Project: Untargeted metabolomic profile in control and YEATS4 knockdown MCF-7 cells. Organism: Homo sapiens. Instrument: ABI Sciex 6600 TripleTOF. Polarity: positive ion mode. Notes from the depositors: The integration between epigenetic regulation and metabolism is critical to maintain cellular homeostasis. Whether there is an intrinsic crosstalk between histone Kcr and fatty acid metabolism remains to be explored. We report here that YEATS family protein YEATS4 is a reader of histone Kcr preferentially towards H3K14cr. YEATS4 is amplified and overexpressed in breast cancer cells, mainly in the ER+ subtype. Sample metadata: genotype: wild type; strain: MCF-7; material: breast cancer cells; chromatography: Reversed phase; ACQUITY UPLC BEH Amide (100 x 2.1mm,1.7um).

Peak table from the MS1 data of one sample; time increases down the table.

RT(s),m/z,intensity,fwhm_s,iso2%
335,1113.036,1.2e4,4,-
335,391.009,1.2e4,6,-
335,674.483,1.0e4,4,-
335,656.074,9.9e3,5,-
335,626.062,8.7e3,5,-
335,704.984,8.5e3,5,-
335,684.954,8.1e3,6,-
335,768.470,8.0e3,4,-
335,708.068,7.8e3,4,-
335,645.463,7.5e3,5,-
335,738.081,7.4e3,4,-
335,732.523,7.2e3,4,-
335,650.514,6.6e3,4,-
335,978.047,5.9e3,4,-
335,553.504,5.9e3,4,-
335,973.485,5.6e3,4,-
335,790.075,5.6e3,4,-
335,820.087,5.2e3,4,-
335,926.928,4.9e3,4,-
335,698.445,4.9e3,5,-
335,967.927,4.9e3,4,-
335,902.096,4.7e3,4,-
335,872.084,4.7e3,4,-
335,1102.921,4.7e3,4,-
335,1049.934,4.2e3,4,-
335,907.013,4.0e3,4,-
335,380.043,3.7e3,6,-
335,915.444,3.5e3,4,-
335,741.478,3.5e3,3,-
335,509.010,3.3e3,6,-
335,353.015,3.3e3,8,-
335,427.005,2.8e3,5,-
335,524.484,2.8e3,4,-
335,869.996,2.7e3,6,-
335,546.410,2.4e3,6,-
335,968.428,2.3e3,4,-
335,518.001,2.1e3,5,-
335,587.414,2.0e3,6,-
335,1089.077,1.4e4,4,-
335,615.937,1.3e4,3,-
335,691.021,1.3e4,4,-
335,1078.959,1.3e4,4,-
335,931.982,1.3e4,3,-
335,820.952,1.3e4,4,-
335,580.494,1.3e4,4,-
335,878.999,1.3e4,4,-
335,697.942,1.2e4,5,-
335,920.003,1.2e4,4,-
335,810.953,1.2e4,6,-
335,902.959,1.2e4,4,-
335,533.930,1.2e4,6,-
335,814.034,1.2e4,4,-
335,539.490,1.1e4,4,-
335,621.499,1.1e4,4,-
335,492.926,1.1e4,6,-
335,468.966,1.1e4,4,-
335,861.958,1.1e4,4,-
335,791.932,1.1e4,4,-
335,1160.964,1.1e4,4,27
335,742.999,1.1e4,5,-
335,974.967,1.1e4,6,-
335,951.008,1.1e4,4,-
335,896.041,1.0e4,4,-
335,744.506,9.8e3,4,-
335,756.487,9.4e3,4,-
335,1002.007,9.0e3,4,-
335,943.965,9.0e3,4,-
335,908.017,9.0e3,4,-
335,773.027,8.9e3,3,-
335,703.504,8.7e3,4,-
335,686.465,8.6e3,4,-
335,510.467,8.6e3,5,-
335,873.944,8.4e3,3,-
335,1195.043,8.3e3,3,-
335,1171.082,8.2e3,3,-
335,984.964,8.1e3,4,-
335,709.925,8.1e3,5,-
335,892.959,8.0e3,6,-
335,955.949,7.9e3,4,-
335,1025.975,7.8e3,4,-
335,961.004,7.8e3,4,-
335,604.455,7.5e3,5,-
335,1056.976,7.5e3,4,-
335,785.512,7.3e3,4,-
335,867.518,7.2e3,4,-
335,1013.991,7.1e3,4,-
335,891.478,7.1e3,4,-
335,809.476,6.9e3,4,-
335,563.453,6.7e3,5,-
335,439.942,6.3e3,6,-
335,920.502,6.2e3,4,-
335,1033.017,6.2e3,4,-
335,1084.017,6.1e3,3,-
335,780.452,6.0e3,4,-
335,856.899,5.9e3,6,-
335,1066.977,5.8e3,4,-
335,1119.959,5.8e3,4,-
335,1043.011,5.7e3,3,-
335,1107.979,5.7e3,4,-
335,1037.953,5.4e3,5,-
335,932.482,5.4e3,4,-
335,498.487,5.3e3,5,-
335,739.449,5.3e3,4,-
335,1148.988,5.3e3,3,-
335,1184.926,5.1e3,4,-
335,1020.908,5.0e3,4,-
335,903.462,4.9e3,4,-
335,1096.001,4.9e3,3,-
335,1002.511,4.7e3,3,-
335,522.449,4.7e3,6,-
335,1080.938,4.7e3,6,-
335,1026.473,4.6e3,4,-
335,825.005,4.6e3,4,-
335,938.903,4.5e3,6,-
335,739.941,4.5e3,5,-
335,1090.934,4.5e3,3,-
335,1008.930,4.5e3,4,-
335,885.922,4.5e3,4,-
335,284.984,4.5e3,4,-
335,1131.946,4.4e3,4,-
335,762.910,4.3e3,4,-
335,1189.983,4.3e3,3,-
335,833.436,4.3e3,4,-
335,1166.026,4.3e3,3,-
335,997.450,4.2e3,4,-
335,985.468,4.1e3,4,-
335,1055.494,4.0e3,4,-
335,952.984,4.0e3,5,-
335,956.448,4.0e3,4,-
335,618.472,3.8e3,4,-
335,268.189,3.8e3,5,-
335,534.432,3.8e3,6,-
335,597.534,3.7e3,3,-
335,606.493,3.6e3,4,-
335,729.501,3.5e3,3,-
335,565.487,3.5e3,3,-
335,788.969,3.5e3,6,-
335,669.918,3.4e3,7,-
335,301.152,3.4e3,11,-
335,984.107,3.4e3,3,-
335,481.446,3.4e3,6,-
335,792.433,3.4e3,4,-
335,1034.992,3.3e3,5,-
335,1038.447,3.3e3,4,-
335,532.971,3.1e3,6,-
335,594.508,3.0e3,3,-
335,1172.943,3.0e3,3,-
335,930.974,3.0e3,4,-
335,870.981,3.0e3,6,-
335,848.964,2.8e3,4,-
335,688.496,2.7e3,3,-
335,1143.922,2.6e3,3,-
335,927.427,2.3e3,4,-
335,659.472,2.1e3,4,-
336,656.941,1.3e4,5,-
336,728.945,1.2e4,5,-
336,574.935,1.2e4,6,-
336,545.912,8.1e3,6,-
336,786.993,7.7e3,6,-
336,766.960,6.1e3,6,-
336,844.914,4.8e3,4,-
336,463.906,4.6e3,6,-
336,616.439,4.5e3,5,-
336,721.907,4.2e3,5,-
336,427.964,4.1e3,7,-
336,790.923,4.0e3,6,-
336,803.913,3.8e3,4,-
336,751.428,3.3e3,4,-
336,998.931,3.2e3,6,-
336,1058.954,3.1e3,6,-
336,710.425,2.9e3,5,-
336,706.963,2.7e3,7,-
336,669.421,2.5e3,5,-
336,1061.921,2.4e3,4,-
336,410.923,2.4e3,6,-
336,628.421,2.3e3,5,-
336,495.461,2.2e3,4,-
336,753.463,2.2e3,4,-
336,526.004,2.2e3,7,-
336,886.420,2.2e3,4,-
336,1044.876,1.8e3,4,-
337,520.939,1.3e4,7,-
337,602.947,1.2e4,7,-
337,376.956,1.1e4,7,-
337,646.938,9.5e3,7,-
337,62.983,7.2e3,7,-
337,344.998,7.0e3,8,-
337,774.890,5.8e3,7,-
337,692.885,5.6e3,7,-
337,680.905,5.0e3,6,-
337,834.917,4.8e3,6,-
337,624.956,4.7e3,7,-
337,976.944,4.4e3,6,-
337,557.892,4.3e3,5,-
337,451.925,4.1e3,6,-
337,651.881,4.1e3,6,-
337,894.937,4.0e3,7,-
337,639.903,4.0e3,6,-
337,730.926,3.9e3,7,-
337,916.921,3.6e3,6,-
337,628.912,3.2e3,7,-
337,516.890,3.2e3,6,-
337,733.890,3.0e3,6,-
337,708.916,2.7e3,7,-
337,493.917,2.7e3,6,-
337,166.089,2.6e3,3,-
337,980.908,2.1e3,6,-
337,504.908,1.2e4,7,-
337,438.933,1.1e4,7,-
337,422.901,1.1e4,4,-
337,210.964,1.0e4,8,-
337,400.918,7.5e3,5,-
337,564.931,6.1e3,7,-
337,460.941,5.7e3,7,-
337,482.924,5.3e3,6,-
337,812.933,4.9e3,7,-
337,542.948,4.8e3,7,-
337,648.918,4.7e3,4,-
337,610.877,4.7e3,7,-
337,752.909,4.2e3,7,-
337,626.909,3.9e3,7,-
337,528.870,3.9e3,3,-
337,475.884,3.7e3,5,-
337,544.903,3.5e3,4,-
337,566.911,2.6e3,3,-
337,670.901,2.3e3,7,-
338,173.035,1.3e4,3,-
338,356.927,8.7e3,5,-
338,340.897,8.3e3,4,-
338,446.862,8.2e3,4,-
338,318.912,8.0e3,4,-
338,262.991,5.6e3,11,-
338,402.899,4.6e3,5,-
338,954.728,3.4e3,3,-
338,484.906,3.2e3,3,-
338,296.929,3.0e3,4,-
338,424.881,2.9e3,2,-
338,252.938,2.5e3,5,-
338,345.961,1.6e3,3,-
339,389.989,1.1e4,2,-
339,168.952,1.0e4,5,-
339,471.993,7.9e3,2,-
339,495.957,7.7e3,3,-
339,429.983,5.3e3,3,-
339,577.963,4.8e3,2,-
339,261.053,4.8e3,4,-
339,343.060,4.7e3,2,-
339,554.004,4.2e3,5,-
339,141.989,4.1e3,5,-
339,202.014,3.1e3,2,-
339,519.920,3.0e3,3,-
339,601.925,3.0e3,2,-
339,291.987,3.0e3,7,-
339,535.951,2.8e3,3,-
339,305.081,2.8e3,8,-
339,473.972,2.7e3,3,-
339,625.891,2.7e3,2,-
339,223.997,2.3e3,4,-
339,617.959,2.2e3,2,-
339,683.934,2.0e3,2,-
339,674.980,1.8e3,4,-
339,555.979,1.8e3,3,-
339,637.003,1.8e3,2,-
339,559.913,1.7e3,3,-
339,180.984,1.7e3,9,-
339,531.035,1.4e3,3,-
339,641.921,1.3e3,3,-
340,347.977,1.1e4,3,-
340,225.975,6.2e3,4,-
340,257.019,6.1e3,2,-
340,322.995,5.8e3,2,-
340,413.952,5.5e3,4,-
340,405.001,5.2e3,2,-
340,362.988,4.9e3,2,-
340,371.938,4.5e3,4,-
340,453.945,4.4e3,3,-
340,437.914,4.3e3,4,-
340,160.001,4.2e3,3,-
340,197.096,3.9e3,4,-
340,428.961,3.9e3,3,-
340,139.101,2.7e3,5,-
340,444.995,2.4e3,2,-
340,151.053,1.9e3,4,-
340,534.932,1.7e3,3,-
340,278.003,1.6e3,3,-
340,639.769,8.8e3,3,-
340,628.779,8.3e3,3,-
340,656.339,7.2e3,5,-
340,678.323,5.8e3,5,-
340,76.041,5.6e3,5,-
340,102.094,4.1e3,3,-
340,650.760,3.6e3,3,-
340,117.069,2.8e3,4,-
340,103.042,2.4e3,7,-
340,692.753,2.4e3,4,-
340,572.225,2.1e3,3,-
340,710.292,1.5e3,3,-
341,81.047,4.6e3,10,-
341,436.248,4.3e3,4,-
341,339.142,1.6e3,5,-
342,244.103,4.6e3,3,-
342,931.428,2.4e3,4,-
342,488.200,2.2e3,4,-
343,138.070,5.0e3,5,-
343,367.157,2.7e3,5,-
343,96.058,1.5e3,4,-
343,90.058,6.7e3,5,-
343,299.128,3.2e3,7,-
343,210.023,2.1e3,5,-
344,197.110,9.3e3,4,-
344,188.041,8.5e3,5,-
344,166.058,6.7e3,5,-
344,149.028,5.4e3,9,-
344,180.082,3.5e3,5,-
344,219.093,2.4e3,3,-
344,385.271,2.0e3,9,-
344,345.237,1.5e3,5,-
344,179.099,1.3e3,6,-
345,175.125,8.3e3,9,-
345,371.208,5.5e3,4,-
345,283.112,3.0e3,3,-
345,601.361,1.6e3,5,-
345,375.250,1.3e3,6,-
346,83.063,1.3e4,9,-
346,110.075,8.5e3,9,-
346,136.066,5.8e3,7,-
346,116.074,3.8e3,6,-
346,854.051,3.6e3,3,-
346,861.378,3.2e3,3,-
346,279.169,2.4e3,14,-
346,735.410,2.1e3,4,-
346,846.723,2.0e3,3,-
346,399.160,1.9e3,9,-
346,601.356,1.8e3,5,-
346,152.075,1.7e3,7,-
346,817.883,1.4e3,3,-
346,402.110,1.3e3,4,-
346,329.054,1.3e3,6,-
347,733.327,9.7e3,3,-
347,263.086,9.0e3,4,-
347,744.318,8.2e3,3,-
347,365.121,8.1e3,3,-
347,344.105,7.1e3,3,-
347,104.110,6.4e3,12,-
347,949.388,5.6e3,3,-
347,497.177,3.7e3,3,-
347,256.104,3.6e3,6,-
347,297.128,3.3e3,2,-
347,289.060,3.0e3,6,-
347,157.066,2.8e3,4,-
347,174.092,2.6e3,6,-
347,70.067,2.6e3,8,-
347,405.216,2.5e3,4,-
347,630.385,2.5e3,3,-
347,250.998,2.5e3,3,-
347,971.371,2.4e3,3,-
347,150.043,2.3e3,5,-
347,440.192,2.2e3,3,-
347,722.333,2.1e3,3,-
347,349.130,2.1e3,6,-
347,381.095,2.0e3,2,-
347,278.085,1.8e3,6,-
347,258.119,1.7e3,5,-
347,206.063,1.5e3,19,-
347,219.142,1.3e4,3,-
347,388.143,2.0e3,3,-
347,211.112,1.3e3,10,-
348,248.105,3.8e3,3,-
349,1031.341,1.2e4,4,10
349,696.225,6.9e3,5,-
349,779.252,4.6e3,4,-
349,695.724,3.2e3,4,-
349,457.209,3.0e3,4,-
349,435.228,2.6e3,4,-
349,947.312,1.9e3,3,-
349,535.150,1.7e3,12,-
349,787.239,1.6e3,5,-
350,102.058,1.3e4,20,-
350,689.207,1.1e4,5,8
350,521.148,8.5e3,5,-
350,337.122,7.5e3,4,-
350,477.182,7.2e3,4,-
350,524.155,5.2e3,5,-
350,499.164,5.1e3,4,-
350,692.215,5.0e3,4,-
350,776.243,3.8e3,4,-
350,129.663,3.2e3,6,-
350,1199.401,3.2e3,4,-
350,860.272,3.0e3,4,-
350,505.174,2.4e3,5,-
350,112.042,2.1e3,4,-
350,146.638,2.0e3,5,-
350,1193.381,2.0e3,3,-
350,863.781,1.8e3,4,-
350,944.300,1.8e3,3,-
350,841.288,1.6e3,5,-
350,705.181,1.5e3,7,-
350,226.089,1.3e3,3,-
350,1028.329,1.3e3,3,-
350,353.089,7.4e3,5,-
